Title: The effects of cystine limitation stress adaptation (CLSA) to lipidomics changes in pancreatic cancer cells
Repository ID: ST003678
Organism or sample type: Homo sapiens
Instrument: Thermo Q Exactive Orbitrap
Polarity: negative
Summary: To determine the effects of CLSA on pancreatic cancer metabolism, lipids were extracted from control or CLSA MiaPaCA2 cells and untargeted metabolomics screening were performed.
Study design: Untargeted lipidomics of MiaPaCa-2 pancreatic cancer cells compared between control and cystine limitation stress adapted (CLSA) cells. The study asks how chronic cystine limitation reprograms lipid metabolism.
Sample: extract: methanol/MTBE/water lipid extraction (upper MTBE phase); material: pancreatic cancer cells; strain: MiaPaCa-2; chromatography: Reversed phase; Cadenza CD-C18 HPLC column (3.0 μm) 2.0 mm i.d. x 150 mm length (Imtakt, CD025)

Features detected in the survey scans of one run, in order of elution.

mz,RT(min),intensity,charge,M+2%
471.295,11.87,2.8e5,-,-
229.108,11.87,2.7e5,-,-
465.235,11.87,2.7e5,-,-
289.093,11.87,2.6e5,-,-
431.193,11.87,2.6e5,-,-
481.230,11.87,2.4e5,-,-
329.161,11.87,2.4e5,-,-
271.228,11.87,2.3e5,-,-
437.204,11.87,2.2e5,-,-
473.284,11.87,2.2e5,-,-
241.011,11.87,2.2e5,-,-
347.172,11.87,2.1e5,-,-
257.140,11.87,2.0e5,-,-
547.239,11.87,2.0e5,-,-
287.150,11.87,1.8e5,-,-
213.039,11.87,1.8e5,-,-
445.208,11.87,1.8e5,-,-
253.145,11.87,1.7e5,-,-
285.135,11.87,1.7e5,-,-
343.177,11.87,1.6e5,-,-
255.197,11.87,1.6e5,-,-
225.077,11.87,1.6e5,-,-
491.251,11.87,1.6e5,-,-
274.101,11.87,1.1e5,-,-
607.298,11.87,1.0e5,-,-
269.140,11.87,1.0e5,-,-
503.250,11.87,9.9e4,-,-
595.298,11.87,9.7e4,-,-
591.267,11.87,9.4e4,-,-
242.177,11.87,9.1e4,-,-
271.192,11.87,8.9e4,-,-
451.219,11.87,8.8e4,-,-
531.245,11.87,8.5e4,-,-
232.945,11.87,7.2e4,-,-
649.311,11.87,7.0e4,-,-
242.112,11.87,6.9e4,-,-
501.235,11.87,6.7e4,-,-
367.265,11.87,6.7e4,-,-
183.103,11.87,6.7e4,-,-
589.288,11.87,6.7e4,-,-
413.182,11.87,6.6e4,-,-
579.304,11.87,6.4e4,-,-
517.266,11.87,6.3e4,-,-
261.062,11.87,6.2e4,-,-
285.171,11.87,6.0e4,-,-
429.214,11.87,6.0e4,-,-
538.258,11.87,5.9e4,-,-
287.077,11.87,5.7e4,-,-
327.108,11.87,5.5e4,-,-
255.088,11.90,5.4e5,-,-
187.062,11.90,4.5e5,-,-
204.974,11.90,4.3e5,-,-
503.359,11.90,3.8e5,-,-
283.119,11.90,3.5e5,-,-
144.993,11.90,3.3e5,-,-
517.375,11.90,3.2e5,-,-
341.270,11.90,3.1e5,-,-
461.240,11.90,2.8e5,-,-
531.354,11.90,2.8e5,-,-
521.261,11.90,2.7e5,-,-
189.041,11.90,2.7e5,-,-
359.172,11.90,2.6e5,-,-
315.109,11.90,2.3e5,-,-
329.125,11.90,2.1e5,-,-
271.082,11.90,2.0e5,-,-
313.130,11.90,2.0e5,-,-
203.093,11.90,1.9e5,-,-
401.182,11.90,1.9e5,-,-
239.129,11.90,1.8e5,-,-
423.188,11.90,1.7e5,-,-
534.357,11.90,1.7e5,-,-
535.240,11.90,1.7e5,-,-
211.098,11.90,1.7e5,-,-
159.031,11.90,1.6e5,-,-
463.183,11.90,1.6e5,-,-
505.266,11.90,1.6e5,-,-
299.150,11.90,1.6e5,-,-
231.124,11.90,1.5e5,-,-
274.138,11.90,1.5e5,-,-
253.108,11.90,1.5e5,-,-
423.328,11.90,1.5e5,-,-
331.104,11.90,1.4e5,-,-
502.224,11.90,1.1e5,-,-
533.224,11.90,1.0e5,-,-
419.230,11.90,9.1e4,-,-
579.267,11.90,8.7e4,-,-
155.036,11.90,8.4e4,-,-
187.135,11.90,7.8e4,-,-
609.279,11.90,7.5e4,-,-
341.161,11.90,6.9e4,-,-
395.193,11.90,6.8e4,-,-
297.135,11.90,6.6e4,-,-
561.294,11.90,6.4e4,-,-
304.112,11.90,6.1e4,-,-
315.182,11.90,5.9e4,-,-
566.248,11.90,5.7e4,-,-
509.261,11.90,5.6e4,-,-
385.187,11.90,5.4e4,-,-
415.022,11.90,5.2e4,-,-
367.021,11.90,5.2e4,-,-
215.057,11.95,2.8e5,-,-
505.230,11.95,2.1e5,-,-
209.005,11.95,2.0e5,-,-
387.203,11.95,1.6e5,-,-
593.283,11.95,1.6e5,-,-
431.299,11.95,1.6e5,-,-
417.213,11.95,1.4e5,-,-
385.151,11.95,1.4e5,-,-
283.192,11.95,1.3e5,-,-
243.197,11.95,1.1e5,-,-
301.166,11.95,1.1e5,-,-
605.282,11.95,1.1e5,-,-
313.239,11.95,1.1e5,-,-
331.177,11.95,1.1e5,-,-
357.119,11.95,1.1e5,-,-
517.229,11.95,9.5e4,-,-
211.135,11.95,5.9e4,-,-
211.062,11.95,5.8e4,-,-
351.167,11.95,5.3e4,-,-
299.919,11.99,2.4e5,-,-
207.932,11.99,8.3e4,-,-
281.026,11.99,7.0e4,-,-
349.013,11.99,7.0e4,-,-
159.008,12.05,7.1e4,-,-
190.929,12.08,3.2e5,-,-
258.916,12.08,6.9e4,-,-
422.167,12.08,6.3e4,-,-
501.197,12.08,5.5e4,-,-
222.984,12.08,5.4e4,-,-
365.025,12.08,5.3e4,-,-
508.341,12.12,1.1e5,-,-
150.057,12.12,5.6e4,-,-
377.274,12.16,1.8e5,-,-
248.086,12.16,5.3e4,-,-
414.173,12.19,1.9e5,-,-
295.265,12.19,1.5e5,-,-
149.025,12.19,7.8e4,-,-
321.018,12.19,6.5e4,-,-
362.154,12.19,5.3e4,-,-
621.279,12.19,5.2e4,-,-
269.249,12.25,2.2e5,-,-
315.255,12.25,1.6e5,-,-
391.002,12.25,8.5e4,-,-
496.204,12.25,6.5e4,-,-
563.273,12.25,5.8e4,-,-
269.140,12.25,5.8e4,-,-
306.128,12.25,5.4e4,-,-
607.261,12.25,5.2e4,-,-
415.123,12.25,5.2e4,-,-
472.883,12.28,7.0e4,-,-
247.001,12.28,6.2e4,-,-
487.021,12.28,6.0e4,-,-
449.240,12.28,6.0e4,-,-
465.018,12.33,5.9e4,-,-
399.128,12.33,5.6e4,-,-
190.015,12.37,8.1e4,-,-
480.210,12.37,5.6e4,-,-
464.223,12.40,6.6e4,-,-
406.136,12.40,5.7e4,-,-
443.155,12.44,8.0e4,-,-
352.125,12.44,7.2e4,-,-
494.225,12.44,6.8e4,-,-
473.166,12.44,6.1e4,-,-
373.113,12.44,6.0e4,-,-
531.207,12.44,5.9e4,-,-
255.161,12.44,5.5e4,-,-
144.924,12.48,4.4e5,-,-
533.292,12.48,2.2e5,1,-
355.286,12.48,7.3e4,-,-
371.097,12.48,6.8e4,-,-
376.170,12.48,6.5e4,-,-
417.140,12.48,5.2e4,-,-
447.150,12.48,5.2e4,-,-
359.296,12.52,3.0e5,-,-
413.328,12.52,9.7e4,-,-
503.175,12.52,9.0e4,-,-
230.956,12.52,8.6e4,-,-
151.041,12.52,7.5e4,-,-
219.103,12.52,6.4e4,-,-
319.003,12.52,6.0e4,-,-
517.191,12.52,5.4e4,-,-
405.302,12.55,8.7e4,-,-
250.145,12.55,8.6e4,-,-
199.135,12.55,8.0e4,-,-
447.028,12.55,6.0e4,-,-
444.973,12.55,5.5e4,-,-
580.400,12.59,3.5e5,1,-
241.033,12.59,7.1e4,-,-
186.086,12.59,5.7e4,-,-
247.119,12.65,7.7e4,-,-
436.192,12.65,6.4e4,-,-
339.009,12.65,6.3e4,-,-
445.134,12.65,5.8e4,-,-
238.932,12.65,5.7e4,-,-
260.916,12.65,5.3e4,-,-
401.926,12.65,5.3e4,-,-
383.015,12.68,5.4e4,-,-
341.161,12.75,5.3e4,-,-
241.181,12.75,5.3e4,-,-
197.964,12.77,1.1e5,-,-
577.251,12.77,5.4e4,-,-
323.135,12.80,6.0e4,-,-
271.001,12.80,5.2e4,-,-
518.362,12.83,1.1e5,-,-
400.910,12.83,6.9e4,-,-
271.192,12.83,5.4e4,-,-
381.177,12.83,5.4e4,-,-
455.014,12.88,7.4e4,-,-
497.025,12.88,6.2e4,-,-
215.166,12.88,5.7e4,-,-
221.067,12.88,5.5e4,-,-
194.083,12.93,8.7e4,-,-
606.379,12.93,6.4e4,-,-
289.012,12.93,6.3e4,-,-
551.234,12.93,5.2e4,-,-
211.135,12.93,5.1e4,-,-
362.154,12.97,6.8e4,-,-
371.135,12.97,5.8e4,-,-
260.122,12.97,5.6e4,-,-
403.124,12.97,5.2e4,-,-
369.302,13.01,1.8e5,-,-
472.347,13.01,1.5e5,-,-
415.307,13.01,1.4e5,-,-
575.272,13.01,8.3e4,-,-
497.224,13.01,8.2e4,-,-
239.015,13.01,6.6e4,-,-
447.028,13.01,5.6e4,-,-
560.335,13.06,3.8e5,1,-
628.324,13.06,1.8e5,-,-
577.325,13.06,7.7e4,-,-
166.052,13.06,6.9e4,-,-
444.973,13.06,6.0e4,-,-
487.181,13.08,9.3e4,-,-
696.313,13.08,9.2e4,-,-
401.145,13.08,6.2e4,-,-
313.166,13.08,6.1e4,-,-
535.275,13.08,6.0e4,-,-
258.106,13.08,6.0e4,-,-
241.997,13.08,5.7e4,-,-
561.257,13.13,7.8e4,-,-
271.001,13.13,5.2e4,-,-
409.312,13.17,5.4e5,1,-
141.057,13.17,5.8e4,-,-
473.165,13.17,5.5e4,-,-
191.014,13.22,8.6e4,-,-
401.107,13.22,8.3e4,-,-
808.540,13.26,1.9e5,1,-
144.068,13.26,7.0e4,-,-
391.001,13.26,6.1e4,-,-
533.041,13.26,5.5e4,-,-
269.176,13.26,5.4e4,-,-
281.026,13.26,5.2e4,-,-
792.545,13.30,3.0e5,1,-
385.112,13.30,1.0e5,-,-
199.135,13.30,6.9e4,-,-
230.029,13.30,6.3e4,-,-
487.219,13.30,5.9e4,-,-
285.171,13.30,5.4e4,-,-
494.362,13.33,1.3e5,-,-
319.039,13.33,6.0e4,-,-
407.157,13.36,9.5e4,-,-
736.228,13.36,9.4e4,-,-
150.003,13.36,7.4e4,-,-
573.256,13.36,5.4e4,-,-
309.280,13.45,5.8e5,-,-
355.286,13.45,4.2e5,-,-
156.982,13.45,1.2e5,-,-
323.296,13.45,1.1e5,-,-
351.009,13.45,8.8e4,-,-
376.170,13.45,6.9e4,-,-
259.936,13.45,5.9e4,-,-
212.980,13.45,5.5e4,-,-
306.128,13.45,5.5e4,-,-
311.223,13.45,5.4e4,-,-
304.112,13.45,5.3e4,-,-
378.141,13.51,3.2e5,-,-
391.198,13.51,3.0e5,-,-
526.214,13.51,2.1e5,-,-
231.051,13.51,1.9e5,-,-
435.224,13.51,1.9e5,-,-
332.922,13.51,1.7e5,-,-
269.103,13.51,1.7e5,-,-
264.934,13.51,1.7e5,-,-
438.162,13.51,1.6e5,-,-
301.093,13.51,1.5e5,-,-
473.283,13.51,1.4e5,-,-
450.162,13.51,1.3e5,-,-
522.220,13.51,1.3e5,-,-
468.173,13.51,1.3e5,-,-
375.203,13.51,1.2e5,-,-
568.262,13.51,1.1e5,-,-
567.267,13.51,1.1e5,-,-
301.012,13.51,8.1e4,-,-
275.077,13.51,7.9e4,-,-
358.995,13.51,7.8e4,-,-
519.208,13.51,7.5e4,-,-
470.188,13.51,7.1e4,-,-
258.106,13.51,7.1e4,-,-
381.177,13.51,6.3e4,-,-
161.046,13.56,5.5e5,-,-
452.178,13.56,5.3e5,-,-
493.230,13.56,4.6e5,-,-
408.151,13.56,4.3e5,-,-
215.057,13.56,4.1e5,-,-
350.110,13.56,4.1e5,-,-
436.182,13.56,3.7e5,-,-
255.088,13.56,3.6e5,-,-
447.224,13.56,3.5e5,-,-
203.057,13.56,3.5e5,-,-
185.046,13.56,3.4e5,-,-
259.082,13.56,3.3e5,-,-
509.225,13.56,3.2e5,-,-
521.260,13.56,3.2e5,-,-
477.235,13.56,3.1e5,-,-
465.234,13.56,3.1e5,-,-
537.255,13.56,3.1e5,1,-
410.167,13.56,3.0e5,-,-
449.203,13.56,3.0e5,-,-
217.072,13.56,2.9e5,-,-
417.177,13.56,2.9e5,-,-
289.093,13.56,2.9e5,-,-
229.072,13.56,2.8e5,-,-
189.041,13.56,2.8e5,-,-
245.067,13.56,2.7e5,-,-
206.972,13.56,2.7e5,-,-
352.125,13.56,2.6e5,-,-
394.136,13.56,2.6e5,-,-
392.156,13.56,2.6e5,-,-
159.976,13.56,2.5e5,-,-
364.125,13.56,2.5e5,-,-
175.062,13.56,2.5e5,-,-
199.062,13.56,2.4e5,-,-
220.968,13.56,2.4e5,-,-
450.198,13.56,2.3e5,-,-
387.166,13.56,2.2e5,-,-
466.194,13.56,2.2e5,-,-
159.031,13.56,2.1e5,-,-
481.229,13.56,2.1e5,-,-
449.239,13.56,2.1e5,-,-
375.130,13.56,2.1e5,-,-
217.109,13.56,2.1e5,-,-
611.295,13.56,2.0e5,-,-
325.311,13.56,1.9e5,-,-
387.203,13.56,1.9e5,-,-
396.152,13.56,1.9e5,-,-
423.188,13.56,1.9e5,-,-
419.156,13.56,1.8e5,-,-
451.182,13.56,1.8e5,-,-
496.204,13.56,1.8e5,-,-
393.177,13.56,1.8e5,-,-
334.114,13.56,1.8e5,-,-
313.129,13.56,1.7e5,-,-
380.156,13.56,1.6e5,-,-
607.299,13.56,1.5e5,-,-
553.250,13.56,1.4e5,-,-
478.193,13.56,1.4e5,-,-
381.133,13.56,1.3e5,-,-
420.151,13.56,1.3e5,-,-
323.091,13.56,1.3e5,-,-
225.077,13.56,1.1e5,-,-
424.183,13.56,1.1e5,-,-
233.067,13.56,1.0e5,-,-
431.229,13.56,1.0e5,-,-
550.251,13.56,9.8e4,-,-
371.317,13.56,9.7e4,-,-
464.178,13.56,9.7e4,-,-
363.130,13.56,9.6e4,-,-
227.055,13.56,9.5e4,-,-
437.023,13.56,9.4e4,-,-
333.018,13.56,9.1e4,-,-
259.155,13.56,8.2e4,-,-
523.240,13.56,7.7e4,-,-
563.272,13.56,7.1e4,-,-
539.271,13.56,7.0e4,-,-
348.130,13.56,6.2e4,-,-
335.014,13.56,6.0e4,-,-
465.019,13.56,6.0e4,-,-
343.103,13.56,5.4e4,-,-
315.254,13.56,5.2e4,-,-
510.219,13.62,2.3e5,-,-
494.224,13.62,2.0e5,-,-
454.193,13.62,1.9e5,-,-
480.209,13.62,1.5e5,-,-
422.167,13.62,1.4e5,-,-
498.219,13.62,1.4e5,-,-
241.072,13.62,1.4e5,-,-
459.224,13.62,1.3e5,-,-
440.178,13.62,1.3e5,-,-
482.188,13.62,1.3e5,-,-
371.171,13.62,1.3e5,-,-
226.967,13.62,1.3e5,-,-
225.114,13.62,1.2e5,-,-
451.219,13.62,1.2e5,-,-
566.247,13.62,1.1e5,-,-
554.248,13.62,1.1e5,-,-
465.198,13.62,1.1e5,-,-
417.213,13.62,1.0e5,-,-
301.166,13.62,1.0e5,-,-
445.172,13.62,9.9e4,-,-
341.161,13.62,9.9e4,-,-
